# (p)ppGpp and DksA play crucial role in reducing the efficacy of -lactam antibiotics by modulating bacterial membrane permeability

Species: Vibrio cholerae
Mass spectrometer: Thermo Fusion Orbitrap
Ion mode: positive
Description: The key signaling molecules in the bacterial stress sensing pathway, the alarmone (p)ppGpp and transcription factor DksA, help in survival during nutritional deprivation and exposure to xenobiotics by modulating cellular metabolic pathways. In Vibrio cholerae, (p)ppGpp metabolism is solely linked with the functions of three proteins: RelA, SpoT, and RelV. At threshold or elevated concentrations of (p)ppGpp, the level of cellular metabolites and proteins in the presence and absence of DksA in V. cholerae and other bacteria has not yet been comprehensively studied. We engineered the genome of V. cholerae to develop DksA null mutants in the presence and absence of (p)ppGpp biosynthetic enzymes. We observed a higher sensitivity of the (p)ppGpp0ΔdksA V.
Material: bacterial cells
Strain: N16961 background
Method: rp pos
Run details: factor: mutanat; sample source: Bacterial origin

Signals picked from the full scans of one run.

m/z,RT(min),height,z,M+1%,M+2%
193.122,4.62,4.2e3,-,-,-
442.095,4.65,2.7e4,-,-,-
139.018,4.65,1.7e4,-,-,-
404.127,4.65,1.3e4,-,-,-
171.102,4.65,7.8e3,-,-,-
185.006,4.65,5.2e3,-,-,-
206.067,4.65,4.7e3,-,-,-
218.220,4.65,4.6e3,-,-,-
85.029,4.65,4.3e3,-,-,-
72.045,4.68,9.7e3,-,-,-
100.084,4.68,4.6e3,-,-,-
252.189,4.68,4.5e3,-,-,-
148.976,4.71,2.6e4,-,-,-
129.055,4.71,7.0e3,-,-,-
213.149,4.71,5.3e3,-,-,-
313.214,4.71,4.8e3,-,-,-
428.382,4.71,3.4e3,-,-,-
183.102,4.74,1.0e4,-,-,-
100.112,4.74,5.6e3,-,-,-
137.060,4.74,3.8e3,-,-,-
176.985,4.74,3.4e3,-,-,-
168.008,4.74,3.2e3,-,-,-
283.126,4.77,1.2e4,-,-,-
213.221,4.77,5.5e3,-,-,-
594.158,4.77,5.1e3,-,-,-
243.196,4.77,4.0e3,-,-,-
115.039,4.80,2.5e4,-,-,-
548.090,4.80,1.4e4,2,56,-
222.149,4.80,6.7e3,-,-,-
159.065,4.80,5.4e3,-,-,-
237.185,4.80,4.9e3,-,-,-
191.179,4.80,4.2e3,-,-,-
72.081,4.80,3.7e3,-,-,-
271.033,4.83,2.4e4,-,-,-
185.042,4.83,5.8e3,-,-,-
253.253,4.83,5.1e3,-,-,-
137.030,4.83,4.8e3,-,-,-
117.102,4.83,4.4e3,-,-,-
278.135,4.83,3.3e3,-,-,-
250.103,4.86,2.8e4,-,-,-
121.008,4.86,2.6e4,-,-,-
187.071,4.86,1.9e4,-,-,-
474.118,4.86,1.5e4,-,-,-
172.141,4.86,4.8e3,-,-,-
137.059,4.86,4.8e3,-,-,-
223.206,4.89,1.3e4,-,-,-
88.991,4.89,5.2e3,-,-,-
139.050,4.89,4.1e3,-,-,-
167.068,4.89,3.2e3,-,-,-
217.105,4.92,2.9e4,-,-,-
195.123,4.92,2.1e4,-,-,-
171.102,4.92,7.7e3,-,-,-
238.079,4.92,6.5e3,-,-,-
285.279,4.92,6.0e3,-,-,-
469.099,4.92,5.3e3,-,-,-
116.017,4.92,5.0e3,-,-,-
236.209,4.92,5.0e3,-,-,-
449.122,4.92,4.8e3,-,-,-
341.267,4.92,4.7e3,-,-,-
279.272,4.92,4.6e3,-,-,-
189.164,4.92,4.5e3,-,-,-
196.003,4.92,4.2e3,-,-,-
128.107,4.92,4.1e3,-,-,-
253.180,4.92,4.0e3,-,-,-
165.091,4.95,1.9e4,-,-,-
123.044,4.95,9.4e3,-,-,-
251.201,4.95,4.9e3,-,-,-
139.139,4.95,4.8e3,-,-,-
143.997,4.95,4.3e3,-,-,-
197.116,4.95,3.9e3,-,-,-
104.071,4.95,3.7e3,-,-,-
159.113,4.95,3.5e3,-,-,-
282.279,4.97,5.7e3,-,-,-
151.975,4.97,5.6e3,-,-,-
241.954,4.97,4.8e3,-,-,-
81.053,4.97,4.6e3,-,-,-
165.164,4.97,4.5e3,-,-,-
160.097,4.97,4.0e3,-,-,-
203.143,4.97,3.4e3,-,-,-
333.185,5.00,1.7e4,-,-,-
281.248,5.00,6.0e3,-,-,-
165.127,5.00,5.8e3,-,-,-
273.108,5.00,5.7e3,-,-,-
203.128,5.00,4.2e3,-,-,-
267.232,5.00,4.1e3,-,-,-
205.122,5.00,4.0e3,-,-,-
163.018,5.00,3.2e3,-,-,-
456.046,5.03,1.5e4,-,-,-
253.216,5.03,8.2e3,-,-,-
320.288,5.03,3.6e3,-,-,-
430.089,5.06,5.2e3,-,-,-
136.076,5.06,4.1e3,-,-,-
298.086,5.06,4.0e3,-,-,-
128.115,5.06,3.8e3,-,-,-
145.086,5.09,4.6e3,-,-,-
255.196,5.09,4.4e3,-,-,-
220.178,5.09,4.1e3,-,-,-
175.133,5.12,7.4e3,-,-,-
150.006,5.12,5.7e3,-,-,-
175.111,5.12,4.5e3,-,-,-
